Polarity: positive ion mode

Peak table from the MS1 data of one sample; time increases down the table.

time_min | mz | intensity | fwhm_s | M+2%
16.74 | 226.945 | 4.4e1 | 9 | -
16.74 | 146.985 | 3.7e1 | 5 | -
16.74 | 643.536 | 3.4e1 | 4 | -
16.74 | 570.549 | 3.2e1 | 6 | -
16.74 | 520.457 | 2.8e1 | 5 | -
16.74 | 627.501 | 2.5e1 | 6 | -
16.74 | 103.963 | 2.3e1 | 12 | -
16.74 | 721.526 | 1.9e1 | 4 | -
16.75 | 624.583 | 6.7e1 | 24 | -
16.75 | 633.563 | 5.3e1 | 4 | -
16.75 | 265.956 | 5.1e1 | 6 | -
16.75 | 649.578 | 5.0e1 | 6 | -
16.75 | 524.485 | 4.7e1 | 4 | -
16.75 | 430.890 | 2.3e1 | 3 | -
16.75 | 735.673 | 1.7e1 | 6 | -
16.76 | 678.619 | 5.7e1 | 4 | -
16.76 | 602.511 | 4.7e1 | 3 | -
16.76 | 591.517 | 4.6e1 | 8 | -
16.76 | 579.516 | 4.4e1 | 9 | -
16.76 | 617.531 | 4.4e1 | 8 | -
16.76 | 638.613 | 4.4e1 | 5 | -
16.76 | 642.524 | 3.7e1 | 5 | -
16.76 | 546.449 | 3.2e1 | 4 | -
16.76 | 510.470 | 3.2e1 | 9 | -
16.76 | 507.426 | 1.6e1 | 4 | -
16.77 | 568.533 | 6.5e1 | 15 | -
16.77 | 526.494 | 6.2e1 | 6 | -
16.77 | 604.520 | 6.1e1 | 4 | -
16.77 | 635.563 | 5.7e1 | 4 | -
16.77 | 273.157 | 4.2e1 | 15 | -
16.77 | 600.497 | 3.6e1 | 5 | -
16.77 | 563.489 | 3.3e1 | 9 | -
16.77 | 532.452 | 2.5e1 | 4 | -
16.77 | 485.328 | 1.5e1 | 4 | -
16.77 | 111.025 | 1.5e1 | 4 | -
16.77 | 250.169 | 1.5e1 | 3 | -
16.77 | 519.446 | 1.4e1 | 6 | -
16.78 | 589.499 | 4.0e1 | 7 | -
16.78 | 577.506 | 3.9e1 | 5 | -
16.78 | 693.609 | 3.2e1 | 3 | -
16.78 | 573.473 | 2.3e1 | 8 | -
16.78 | 422.307 | 1.4e1 | 7 | -
16.79 | 648.598 | 6.2e1 | 5 | -
16.79 | 603.523 | 4.5e1 | 6 | -
16.79 | 541.081 | 4.2e1 | 5 | -
16.79 | 532.433 | 3.1e1 | 8 | -
16.79 | 149.027 | 2.8e1 | 4 | -
16.79 | 147.932 | 1.3e1 | 6 | -
16.79 | 436.328 | 1.2e1 | 3 | -
16.79 | 427.264 | 3.8e1 | 6 | -
16.79 | 542.078 | 3.5e1 | 7 | -
16.80 | 552.509 | 6.1e1 | 4 | -
16.80 | 686.601 | 4.6e1 | 9 | -
16.80 | 273.154 | 4.4e1 | 5 | -
16.80 | 553.509 | 4.2e1 | 4 | -
16.80 | 583.558 | 3.2e1 | 5 | -
16.80 | 515.313 | 2.8e1 | 4 | -
16.80 | 543.087 | 2.2e1 | 4 | -
16.80 | 136.027 | 1.3e1 | 4 | -
16.80 | 456.424 | 1.1e1 | 8 | -
16.81 | 590.510 | 6.5e1 | 7 | -
16.81 | 650.603 | 6.0e1 | 4 | -
16.81 | 538.481 | 5.6e1 | 5 | -
16.81 | 644.561 | 4.9e1 | 4 | -
16.81 | 705.646 | 1.9e1 | 5 | -
16.82 | 598.490 | 2.7e1 | 5 | -
16.82 | 770.672 | 2.6e1 | 7 | -
16.82 | 469.896 | 1.3e1 | 3 | -
16.83 | 574.490 | 4.4e1 | 5 | -
16.83 | 565.512 | 3.6e1 | 6 | -
16.83 | 629.518 | 3.6e1 | 10 | -
16.83 | 611.592 | 3.3e1 | 8 | -
16.83 | 669.549 | 2.7e1 | 5 | -
16.83 | 331.203 | 1.2e1 | 6 | -
16.84 | 610.566 | 7.1e1 | 7 | -
16.84 | 393.271 | 4.6e1 | 8 | -
16.84 | 603.500 | 4.3e1 | 3 | -
16.84 | 672.585 | 4.2e1 | 13 | -
16.84 | 158.961 | 3.3e1 | 4 | -
16.84 | 518.426 | 2.8e1 | 4 | -
16.84 | 542.519 | 2.2e1 | 6 | -
16.84 | 401.912 | 1.8e1 | 4 | -
16.84 | 582.551 | 7.3e1 | 11 | -
16.84 | 659.567 | 4.0e1 | 4 | -
16.84 | 637.583 | 3.8e1 | 3 | -
16.84 | 601.496 | 3.2e1 | 4 | -
16.84 | 556.526 | 3.1e1 | 5 | -
16.84 | 537.476 | 2.9e1 | 8 | -
16.84 | 533.435 | 2.0e1 | 3 | -
16.84 | 495.439 | 1.6e1 | 5 | -
16.84 | 768.644 | 1.4e1 | 2 | -
16.85 | 550.488 | 5.8e1 | 9 | -
16.85 | 595.550 | 5.0e1 | 8 | -
16.85 | 536.469 | 4.7e1 | 3 | -
16.85 | 567.520 | 4.1e1 | 7 | -
16.85 | 673.576 | 3.1e1 | 4 | -
16.85 | 506.425 | 2.5e1 | 5 | -
16.85 | 721.680 | 2.0e1 | 3 | -
16.85 | 796.676 | 1.3e1 | 3 | -
16.86 | 576.510 | 6.5e1 | 9 | -
16.86 | 512.476 | 3.2e1 | 12 | -
16.86 | 665.615 | 3.1e1 | 3 | -
16.86 | 547.459 | 2.0e1 | 4 | -
16.87 | 676.610 | 6.1e1 | 20 | -
16.87 | 652.601 | 5.8e1 | 10 | -
16.87 | 265.952 | 5.4e1 | 7 | -
16.87 | 607.537 | 5.2e1 | 9 | -
16.87 | 647.565 | 5.0e1 | 4 | -
16.87 | 686.593 | 4.5e1 | 5 | -
16.87 | 640.530 | 4.0e1 | 6 | -
16.87 | 560.482 | 3.5e1 | 4 | -
16.87 | 520.459 | 3.1e1 | 4 | -
16.87 | 149.022 | 2.5e1 | 5 | -
16.87 | 525.472 | 2.2e1 | 8 | -
16.88 | 635.563 | 5.1e1 | 5 | -
16.88 | 600.507 | 3.7e1 | 4 | -
16.88 | 675.602 | 3.4e1 | 6 | -
16.88 | 740.643 | 2.7e1 | 6 | -
16.88 | 544.429 | 2.1e1 | 7 | -
16.88 | 593.355 | 1.7e1 | 4 | -
16.89 | 582.540 | 7.4e1 | 4 | -
16.89 | 554.521 | 6.3e1 | 17 | -
16.89 | 645.557 | 5.8e1 | 5 | -
16.89 | 704.622 | 5.4e1 | 8 | -
16.89 | 644.550 | 5.1e1 | 6 | -
16.89 | 553.500 | 3.7e1 | 5 | -
16.89 | 547.447 | 2.9e1 | 8 | -
16.90 | 548.471 | 5.5e1 | 10 | -
16.90 | 593.532 | 5.5e1 | 8 | -
16.90 | 658.571 | 5.1e1 | 5 | -
16.90 | 605.525 | 5.0e1 | 6 | -
16.90 | 524.476 | 4.8e1 | 12 | -
16.90 | 551.496 | 4.3e1 | 8 | -
16.90 | 563.487 | 3.9e1 | 5 | -
16.90 | 614.503 | 3.6e1 | 9 | -
16.90 | 510.463 | 3.1e1 | 9 | -
16.90 | 508.454 | 3.0e1 | 9 | -
16.90 | 577.513 | 4.1e1 | 7 | -
16.90 | 718.629 | 4.1e1 | 9 | -
16.90 | 615.505 | 3.7e1 | 10 | -
16.90 | 628.523 | 3.6e1 | 7 | -
16.90 | 585.453 | 2.8e1 | 6 | -
16.90 | 507.424 | 2.3e1 | 6 | -
16.90 | 559.317 | 1.1e1 | 3 | -
16.91 | 226.945 | 6.6e1 | 7 | -
16.91 | 674.593 | 6.1e1 | 10 | -
16.91 | 660.577 | 5.8e1 | 6 | -
16.91 | 678.613 | 5.6e1 | 4 | -
16.91 | 595.552 | 5.2e1 | 4 | -
16.91 | 661.578 | 4.4e1 | 3 | -
16.91 | 555.531 | 3.3e1 | 7 | -
16.91 | 549.463 | 3.2e1 | 6 | -
16.91 | 584.558 | 3.0e1 | 3 | -
16.91 | 685.562 | 2.6e1 | 6 | -
16.91 | 764.669 | 1.9e1 | 3 | -
16.91 | 362.909 | 1.7e1 | 5 | -
16.92 | 550.488 | 6.6e1 | 7 | -
16.92 | 619.543 | 6.4e1 | 10 | -
16.92 | 574.479 | 4.2e1 | 4 | -
16.92 | 621.385 | 3.0e1 | 6 | -
16.92 | 573.452 | 2.9e1 | 3 | -
16.92 | 532.423 | 2.9e1 | 3 | -
16.92 | 641.530 | 2.7e1 | 4 | -
16.92 | 427.273 | 2.4e1 | 5 | -
16.92 | 149.025 | 1.6e1 | 3 | -
16.92 | 185.109 | 1.3e1 | 5 | -
16.92 | 480.399 | 1.2e1 | 5 | -
16.93 | 590.518 | 6.6e1 | 4 | -
16.93 | 588.496 | 5.0e1 | 7 | -
16.93 | 631.539 | 4.7e1 | 11 | -
16.93 | 414.255 | 3.5e1 | 5 | -
16.93 | 546.452 | 3.4e1 | 7 | -
16.93 | 569.538 | 3.0e1 | 5 | -
16.93 | 611.581 | 2.9e1 | 7 | -
16.93 | 331.190 | 1.5e1 | 5 | -
16.94 | 638.584 | 6.2e1 | 4 | -
16.94 | 602.509 | 5.6e1 | 9 | -
16.94 | 630.536 | 5.4e1 | 7 | -
16.94 | 538.496 | 5.2e1 | 7 | -
16.94 | 587.482 | 3.4e1 | 6 | -
16.94 | 217.095 | 1.9e1 | 4 | -
16.95 | 621.558 | 6.1e1 | 12 | -
16.95 | 692.634 | 5.1e1 | 5 | -
16.95 | 229.132 | 3.2e1 | 5 | -
16.95 | 419.293 | 2.4e1 | 4 | -
16.95 | 683.563 | 2.3e1 | 3 | -
16.95 | 301.131 | 2.0e1 | 3 | -
16.95 | 441.279 | 4.9e1 | 4 | -
16.95 | 197.972 | 1.9e1 | 5 | -
16.97 | 669.558 | 2.9e1 | 3 | -
16.97 | 583.441 | 1.6e1 | 5 | -
16.99 | 268.252 | 5.4e1 | 4 | -
16.99 | 240.224 | 3.7e1 | 3 | -
16.99 | 221.170 | 3.2e1 | 4 | -
16.99 | 613.478 | 2.8e1 | 5 | -
16.99 | 569.433 | 1.9e1 | 6 | -
17.00 | 376.300 | 6.7e1 | 4 | -
17.00 | 175.149 | 4.8e1 | 5 | -
17.00 | 212.192 | 4.4e1 | 3 | -
17.01 | 193.154 | 5.6e1 | 5 | -
